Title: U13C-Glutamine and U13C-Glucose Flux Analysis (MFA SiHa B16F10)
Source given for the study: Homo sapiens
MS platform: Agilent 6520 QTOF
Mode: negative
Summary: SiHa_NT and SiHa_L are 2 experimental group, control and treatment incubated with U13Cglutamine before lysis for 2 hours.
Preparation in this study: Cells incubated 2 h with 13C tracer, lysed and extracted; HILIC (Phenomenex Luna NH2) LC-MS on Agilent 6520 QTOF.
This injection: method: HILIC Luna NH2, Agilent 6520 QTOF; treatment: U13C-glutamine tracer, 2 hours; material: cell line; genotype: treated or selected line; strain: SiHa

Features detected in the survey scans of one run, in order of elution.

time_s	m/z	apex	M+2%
976	427.083	2.1e3	-
976	726.022	1.4e3	-
976	468.129	1.1e3	-
976	748.004	1.0e3	-
977	194.938	3.1e3	-
977	305.050	2.0e3	-
977	463.036	1.9e3	-
977	523.047	1.8e3	-
977	763.981	1.4e3	-
977	285.104	1.4e3	-
977	788.022	1.3e3	-
977	177.041	1.3e3	-
977	685.012	1.1e3	-
978	156.951	2.4e3	-
978	254.905	2.1e3	-
978	453.018	1.5e3	-
978	177.035	1.3e3	-
978	338.899	1.3e3	-
978	152.936	1.0e3	-
978	143.045	9.9e2	-
979	300.045	2.4e3	-
979	352.857	2.2e3	33
979	983.003	1.9e3	-
979	271.096	1.2e3	-
979	312.994	1.1e3	-
980	529.046	2.1e3	-
980	330.876	1.9e3	-
980	664.118	1.9e3	-
980	275.099	1.7e3	-
980	384.978	1.7e3	-
981	134.918	3.4e3	-
981	334.864	3.0e3	-
981	344.034	2.7e3	-
981	336.999	1.9e3	-
981	308.878	1.8e3	-
981	353.056	1.8e3	-
981	193.053	1.1e3	-
981	264.010	1.0e3	-
982	198.954	2.4e3	-
982	346.838	1.3e3	-
